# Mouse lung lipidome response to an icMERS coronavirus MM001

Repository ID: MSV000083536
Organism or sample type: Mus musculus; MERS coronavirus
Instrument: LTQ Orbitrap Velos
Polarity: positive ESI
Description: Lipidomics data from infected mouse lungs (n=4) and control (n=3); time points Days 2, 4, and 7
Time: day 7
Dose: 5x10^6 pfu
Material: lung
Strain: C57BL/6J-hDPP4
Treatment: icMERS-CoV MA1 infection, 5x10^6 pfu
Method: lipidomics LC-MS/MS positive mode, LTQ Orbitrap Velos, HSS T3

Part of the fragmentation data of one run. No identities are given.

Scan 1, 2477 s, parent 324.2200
strong (>30%): 279.2100 306.3527
medium (5-30%): 307.3020 282.3551 264.3113
weak (<5%): 163.1440 289.3585 239.2590 240.2917 97.0929 263.1437 153.1622 261.2719 181.1638 179.9513 280.2538 266.2888 184.2162

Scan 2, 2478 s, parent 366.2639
strong (>30%): 348.3492
medium (5-30%): 310.3803 306.2843 254.1314 307.3728 109.1290 268.2779
weak (<5%): 279.2898 292.3512 123.1506 309.2453 162.1809 350.7087 170.1457 181.1271 153.0852 323.3932 247.2644

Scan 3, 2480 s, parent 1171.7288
strong (>30%): 996.0995 860.0780 887.9972 1113.2562 547.2961 890.3651 815.6599 1154.2250 787.7181 840.8768 561.8353 1097.3101 551.1427 795.9407 1041.4172 599.4293 857.5243 751.8171

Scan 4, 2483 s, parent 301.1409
strong (>30%): 283.2371 284.2406
medium (5-30%): 256.2925 241.2434 245.1356 164.9776 189.1838 171.0848 187.1457 217.2403 195.1963 183.1510 205.1866 230.0882 213.2103 219.2671 177.1886 209.2308

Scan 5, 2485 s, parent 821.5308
strong (>30%): 184.0731 339.2892
medium (5-30%): 120.9661 385.2733 340.2915 311.2367 482.2373 803.5327 460.2508 483.2397 821.5311 185.0764 638.4836 362.2771 461.2521 481.2320 341.2962 383.2557

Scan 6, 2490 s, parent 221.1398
strong (>30%): 203.2251 165.0891
medium (5-30%): 178.9996 163.2012 175.1435 149.1935 137.1403 161.1451 204.2201 113.8442
weak (<5%): 151.1503 162.0471 135.1123 99.1055 118.9365 125.0236 139.0901 180.0222

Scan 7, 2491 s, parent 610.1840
strong (>30%): 355.0701
medium (5-30%): 285.0099 221.0843 299.0620 149.0450 281.0515 239.0949 400.9850 415.0371 418.9948
weak (<5%): 344.9761 283.2631 167.0553 266.9990 225.0430 489.0538 373.0808 184.0738

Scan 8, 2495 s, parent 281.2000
strong (>30%): 207.1674 206.1678 263.2766
medium (5-30%): 205.1442 150.0380 149.0386 151.0602 221.2783 235.1875
weak (<5%): 208.1446 211.0254 193.1658 239.2571 109.1042 189.2375 137.0534 203.1986 222.2152

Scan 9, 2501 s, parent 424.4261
strong (>30%): 406.4884 407.4297
medium (5-30%): 364.3288 366.4000 346.3318 393.2362 368.4360 394.7794
weak (<5%): 365.3247 285.2958 327.1723 239.0506 301.2707 225.2655 381.3828 234.1680 415.8519 338.1045

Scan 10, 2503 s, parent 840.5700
strong (>30%): 655.7198 822.7540
medium (5-30%): 840.5708 485.4257 463.4172 623.7262 184.1315 699.7415 805.8145 782.7252
weak (<5%): 823.7646 781.5333 307.3667 806.5751 780.7881 808.8577 641.8613 503.4615

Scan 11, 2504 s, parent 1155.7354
strong (>30%): 1137.8765 967.7195 1111.8383
medium (5-30%): 1120.0735 1081.2445 1125.9874 1077.9952 945.7479 852.4823 415.3481 913.6962 971.5249 1062.2072 1068.4205 940.9388 754.0355 947.7531 759.8650

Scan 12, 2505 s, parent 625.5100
strong (>30%): 314.3559 569.4852 315.3643 313.3825 607.5412
medium (5-30%): 368.3992 369.4257 294.3525 239.2303 608.5841 341.3711 223.2102 145.1057 159.1651 567.6176 183.2156 293.3247 169.2014

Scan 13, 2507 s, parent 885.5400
strong (>30%): 625.6236 624.6341
medium (5-30%): 623.6168 700.6605 867.7262 368.2915 367.3691 313.2632 369.3728 314.2928
weak (<5%): 643.7034 827.6631 294.3060 479.2995 315.3432 263.0632 312.3246 629.4999

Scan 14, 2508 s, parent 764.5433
strong (>30%): 623.6126 746.7129 375.4200
medium (5-30%): 401.4161 184.0942 390.4564 706.7115 747.8154 721.7555 404.3004 579.6273
weak (<5%): 705.3940 624.4287 704.4652 267.3185 547.7249 677.6432 459.3975

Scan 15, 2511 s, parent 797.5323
strong (>30%): 779.6794 459.3941 339.3508 458.3455 184.0502 460.3988 361.3860 457.2856
medium (5-30%): 625.5538 612.6831 461.3711 738.5790 699.7499 656.4382 739.7692 185.0829 737.5166 611.6044

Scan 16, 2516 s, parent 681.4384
strong (>30%): 663.5691 623.6045 662.8276
medium (5-30%): 605.6191 664.5247 673.1525 621.8204 556.7256 493.6528 355.3607 618.6567 634.6804 635.6824 395.4417 380.3764 371.3747 383.3253 585.8381

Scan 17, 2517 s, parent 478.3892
strong (>30%): 433.4192
medium (5-30%): 460.4225 461.4458 462.6508
weak (<5%): 419.4139 420.3648 446.4458 443.5118 431.7054 418.4881 434.5241 470.0569 293.3498 397.2417 421.2079 337.2611

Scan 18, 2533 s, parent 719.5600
strong (>30%): 184.0733
medium (5-30%): 185.0769 186.0777
weak (<5%): 195.0029 124.9998 104.1071

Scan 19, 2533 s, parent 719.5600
strong (>30%): 184.1406
medium (5-30%): 185.1362 701.7255 700.7042 186.1146
weak (<5%): 593.6052 195.0670 621.7231

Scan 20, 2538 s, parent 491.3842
strong (>30%): 473.4777
medium (5-30%): 474.5445 433.3006 446.4646 483.0618
weak (<5%): 193.1481 445.5436 335.3993 447.5014 123.1003 375.4090 379.3872 417.3373 449.5158 428.3160 403.3145 459.7528 475.4638

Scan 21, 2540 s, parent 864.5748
strong (>30%): 846.6509 679.7670 723.7032 463.2748 804.7080 509.4067 805.7356 847.7152
medium (5-30%): 806.7798 508.7839 790.7606 623.5585 651.7715 341.3146 779.6952 811.8408 184.0502 849.7242

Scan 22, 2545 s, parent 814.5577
strong (>30%): 796.7114 629.7081 184.0670
medium (5-30%): 673.7532 797.6417 755.6472 756.7468 716.7422 399.4110 185.0633 778.6808 628.7845 476.5253 754.7345
weak (<5%): 782.8596 670.8169 458.4182 674.7904

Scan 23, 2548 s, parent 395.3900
strong (>30%): 378.4566 149.1909 123.1347
medium (5-30%): 151.0857 337.2348 137.1419 95.0658 335.3562 167.1489 139.1761 233.2851 339.3143 193.2353 179.2257 153.1849 303.3320 267.3129 127.1052

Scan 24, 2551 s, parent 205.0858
strong (>30%): 149.0539
medium (5-30%): 164.1041 187.1822
weak (<5%): 189.0265 146.9476 162.9250 143.9510 134.0976 181.9151 161.0090

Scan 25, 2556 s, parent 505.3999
strong (>30%): 487.5283
medium (5-30%): 488.4576 447.5047 496.9332 445.5198 449.4354
weak (<5%): 377.4456 191.2304 429.5083 460.4530 417.3925 497.5436 279.3361 462.3667 282.7913 335.2942 473.4140 267.1573

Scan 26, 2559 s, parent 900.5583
strong (>30%): 882.7485 813.7726 715.7749
medium (5-30%): 883.8104 841.7979 846.8761 814.6343 802.7137 838.7833 868.9048 781.1232 810.6836 603.8712 625.7202 572.6055 840.7758 769.7822 771.7162

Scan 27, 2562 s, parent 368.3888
strong (>30%): 350.4333
medium (5-30%): 351.3980 140.1483 309.3412 116.1400 312.3252 271.2528 256.3192 327.3349 332.3698 168.1125
weak (<5%): 326.4009 308.2699 333.3668 200.2283 207.0670 213.2267 352.3071

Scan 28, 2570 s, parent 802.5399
strong (>30%): 183.9949
medium (5-30%): 784.6772 442.2859 361.3498
weak (<5%): 617.6963 661.7290 184.8752 619.6507 785.5635 492.4133 744.6250 516.5651

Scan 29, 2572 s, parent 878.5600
strong (>30%): 860.7258 820.7847
medium (5-30%): 184.0942 791.6716 693.6475 646.5573 599.6631 861.7533 824.6661 842.7274 818.7163 594.5618 789.7961 792.4011 773.8864 786.6382 846.1061 800.8483

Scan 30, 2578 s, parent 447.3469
strong (>30%): 307.2604 289.1469 141.1874
medium (5-30%): 429.4716 149.0034 167.0966 431.2616
weak (<5%): 287.2083 430.4534 308.1017 387.4205 349.3848 305.7356 391.4131 363.4233 290.2254
